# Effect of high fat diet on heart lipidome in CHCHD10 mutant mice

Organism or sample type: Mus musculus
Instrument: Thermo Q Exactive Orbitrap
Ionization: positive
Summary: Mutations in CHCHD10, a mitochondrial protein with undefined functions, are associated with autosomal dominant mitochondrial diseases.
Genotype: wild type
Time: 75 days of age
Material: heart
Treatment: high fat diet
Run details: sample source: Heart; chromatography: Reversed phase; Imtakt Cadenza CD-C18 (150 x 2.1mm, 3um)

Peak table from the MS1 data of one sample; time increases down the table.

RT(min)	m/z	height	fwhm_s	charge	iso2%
3.24	342.2633	1.6e6	10	1	-
3.24	366.2633	3.9e5	6	-	-
3.26	368.2788	4.3e6	10	1	-
3.26	434.3115	3.1e5	7	-	-
3.28	449.3476	4.8e6	10	1	-
3.28	768.5361	1.7e6	7	1	-
3.28	491.3945	3.4e5	7	-	-
3.28	419.3008	3.2e5	8	-	-
3.30	327.0074	1.7e6	8	-	-
3.30	329.0043	1.4e6	8	-	-
3.30	394.2684	9.8e5	8	1	-
3.30	414.2143	9.1e5	8	-	-
3.30	751.5087	8.2e5	5	1	-
3.30	372.3185	7.4e5	155	-	-
3.30	425.2289	4.6e5	12	-	-
3.30	505.4106	4.4e5	8	1	-
3.30	398.2401	3.9e5	7	-	-
3.30	773.4909	3.2e5	7	-	-
3.32	435.3320	4.1e5	8	-	-
3.32	789.4649	2.6e5	6	-	-
3.34	331.0016	4.5e5	6	-	-
3.36	356.2787	4.8e5	10	-	-
3.36	382.2941	4.0e5	7	-	-
3.38	285.2893	3.1e5	7	-	-
3.38	383.2184	2.8e5	11	-	-
3.44	453.1664	5.8e6	10	1	6
3.44	459.2478	1.4e6	10	1	-
3.44	546.2799	1.0e6	10	1	-
3.44	570.3162	1.0e6	11	1	-
3.44	437.1923	9.1e5	10	1	-
3.44	281.1377	7.8e5	10	1	-
3.44	474.2839	7.6e5	10	1	-
3.46	344.2788	4.9e6	10	1	3
3.46	502.3152	2.1e6	10	1	5
3.46	516.3311	1.3e6	8	1	8
3.46	488.2996	1.2e6	10	1	-
3.46	473.2636	6.0e5	12	1	-
3.48	397.1999	4.0e5	10	1	-
3.48	543.3056	3.1e5	11	1	-
3.52	583.2541	3.8e6	11	1	8
3.54	343.2948	5.5e5	9	1	-
3.54	605.2360	2.7e5	11	1	-
3.60	302.2143	3.6e5	9	1	-
3.66	288.2527	1.3e6	10	1	-
3.75	387.1924	2.2e6	10	1	3
3.75	425.1481	7.7e5	10	1	5
3.75	409.1743	3.1e5	10	1	4
3.77	432.2505	8.5e5	10	1	3
3.77	488.3138	2.9e5	7	1	-
3.89	438.3208	4.6e5	26	1	6
3.91	394.2951	1.1e6	10	1	4
3.91	565.2703	3.1e5	11	1	-
3.93	304.2994	2.6e5	9	1	-
3.97	539.2547	2.5e5	11	1	-
3.99	430.2735	4.0e5	10	1	12
4.05	335.2188	2.6e5	17	1	-
4.14	392.2538	1.2e6	9	1	4
4.14	493.3743	9.3e5	9	1	6
4.26	583.2545	1.7e6	10	1	8
4.30	478.3212	1.5e6	11	1	7
4.30	570.2822	4.9e5	10	1	6
4.36	541.2704	4.1e5	10	1	-
4.36	351.2526	2.7e5	9	1	-
4.38	446.3259	2.4e5	10	1	-
4.44	361.2733	7.3e5	9	1	3
4.44	621.3030	5.4e5	9	1	8
4.44	464.3367	3.8e5	10	1	5
4.46	280.2632	3.3e5	10	1	-
4.46	643.2850	3.1e5	9	1	8
4.46	298.2737	2.4e5	7	1	-
4.63	490.3525	8.6e5	11	1	7
4.67	591.2862	2.4e5	11	1	-
4.71	468.3681	6.6e5	9	1	6
4.75	518.3238	6.8e5	11	1	9
4.77	396.3104	2.6e6	10	1	3
4.77	288.2529	2.0e6	9	1	2
4.77	310.2349	7.2e5	9	1	-
4.81	567.2861	1.2e6	11	-	-
4.81	466.3524	6.7e5	17	1	-
4.92	565.2701	4.4e5	11	1	-
4.96	337.2731	3.9e5	10	1	-
5.00	468.3078	1.0e6	8	1	-
5.00	844.5978	3.3e5	8	1	-
5.02	590.3206	4.0e6	7	1	5
5.02	606.2946	1.4e6	7	1	13
5.02	460.3625	3.3e5	10	1	-
5.02	710.2787	2.5e5	6	1	-
5.04	422.3255	2.2e6	10	1	5
5.04	593.3011	7.9e5	10	1	7
5.06	800.5713	5.1e5	8	1	17
5.12	756.5454	9.6e5	10	1	10
5.18	332.3305	8.9e5	8	1	-
5.20	712.5191	1.5e6	8	1	11
5.20	340.3203	4.0e5	7	1	-
5.22	606.2945	7.4e5	7	1	11
5.24	566.3207	3.9e6	7	1	-
5.24	548.2736	2.6e6	8	1	5
5.24	582.2944	1.7e6	7	1	9
5.24	385.2728	9.6e5	8	1	-
5.24	564.2483	4.8e5	8	1	-
5.24	353.2678	4.2e5	15	1	-
5.26	596.3334	3.9e6	7	1	7
5.26	668.4929	1.9e6	8	1	11
5.26	570.2560	5.8e5	10	1	-
5.26	267.1713	4.8e5	8	1	-
5.26	754.5300	4.0e5	8	1	-
5.26	393.2600	3.2e5	13	1	-
5.32	624.4668	1.8e6	10	1	10
5.32	567.2854	7.0e5	10	-	-
5.32	486.3783	4.4e5	11	1	-
5.32	710.5036	4.3e5	12	1	-
5.34	494.3231	2.9e6	13	1	6
5.34	627.2983	3.4e5	7	1	-
5.36	542.3207	5.6e6	8	1	-
5.36	558.2946	1.7e6	8	1	-
5.36	474.3572	6.3e5	8	1	-
5.36	277.2155	5.1e5	10	-	-
5.36	349.2342	2.8e5	13	1	-
5.36	318.2995	2.8e5	10	-	-
5.38	492.3673	8.7e5	11	1	8
5.38	666.4770	6.1e5	10	1	-
5.38	477.3794	4.8e5	6	-	-
5.38	376.2585	4.6e5	5	-	-
5.38	386.3253	4.0e5	7	1	-
5.38	512.3344	3.1e5	7	1	-
5.40	810.5984	5.8e6	7	1	18
5.40	834.5986	4.9e6	6	1	-
5.40	806.5674	4.4e6	7	1	-
5.40	760.5830	3.7e6	5	1	15
5.40	786.5987	3.7e6	4	1	-
5.40	782.5673	3.3e6	7	1	-
5.40	758.5679	2.5e6	4	1	-
5.40	808.5813	2.2e6	4	1	-
5.40	788.6135	2.2e6	4	1	17
5.40	784.5823	1.6e6	4	1	-
5.40	580.4406	1.6e6	7	1	10
5.40	792.5515	9.3e5	7	1	-
5.40	832.5814	8.4e5	4	-	-
5.40	734.5678	7.4e5	4	-	-
5.40	830.5677	7.0e5	13	-	-
5.40	768.5519	5.9e5	4	1	-
5.40	399.2496	4.9e5	8	1	-
5.40	790.5726	4.6e5	4	-	-
5.40	902.8146	3.8e5	24	-	-
5.40	900.7988	3.3e5	16	-	-
5.40	814.6290	2.8e5	7	-	-
5.42	366.3359	7.1e5	7	1	-
5.42	592.3365	6.0e5	7	1	-
5.42	554.3676	5.9e5	10	1	-
5.42	874.7835	2.8e5	17	1	-
5.42	608.3104	2.8e5	7	-	-
5.44	502.2919	5.9e6	8	1	5
5.44	572.3337	2.3e6	7	1	7
5.44	524.2739	1.2e6	8	1	-
5.44	622.4514	5.3e5	18	1	-
5.44	361.2728	4.8e5	8	1	-
5.44	279.1584	3.3e5	8	1	-
5.44	546.2561	2.5e5	8	-	-
5.46	554.2867	5.0e6	7	1	5
5.46	536.4149	8.9e5	8	1	-
5.46	576.2685	7.5e5	7	1	-
5.46	598.2506	2.6e5	6	1	-
5.48	578.4253	5.4e5	14	1	-
5.52	639.3427	5.9e5	8	1	-
5.52	655.3151	2.6e5	6	1	-
5.52	492.3883	2.6e5	7	1	-
5.54	282.2784	3.8e6	7	1	-
5.54	300.2890	2.3e6	7	1	-
5.54	876.7993	2.9e5	30	-	-
5.54	457.3515	2.6e5	8	-	-
5.56	478.2919	1.7e6	7	1	-
5.56	593.3008	9.7e5	8	1	-
5.56	534.3990	3.9e5	10	1	-
5.56	950.3836	3.5e5	11	-	-
5.56	512.3942	2.5e5	7	1	-
5.58	542.3207	5.9e6	7	1	-
5.58	558.2946	1.7e6	7	1	-
5.58	528.3078	1.1e6	7	1	-
5.58	598.3491	7.5e5	7	1	-
5.58	548.3335	6.4e5	7	1	-
5.58	430.3520	5.1e5	10	1	-
5.58	337.2729	3.4e5	8	-	-
5.60	470.3845	1.6e6	7	1	7
5.60	317.2081	4.3e5	13	1	-
5.62	450.3570	2.8e6	8	1	5
5.62	295.2262	6.3e5	16	1	-
5.62	507.2856	3.3e5	6	1	-
5.64	530.2869	1.1e6	7	1	5
5.64	482.3236	1.1e6	7	1	6
5.66	284.3306	2.8e6	8	1	2
5.66	569.3014	1.7e6	8	1	5
5.66	591.2832	4.8e5	8	1	-
5.70	546.3549	4.1e6	7	1	6
5.70	592.3369	4.8e5	9	1	-
5.70	500.3730	3.9e5	7	1	-
5.70	619.3168	3.1e5	10	1	-
5.72	298.3464	3.2e6	7	1	2
5.72	844.5979	2.4e5	7	1	-
5.74	478.2923	1.9e6	7	1	5
5.74	500.2740	3.7e5	7	1	-
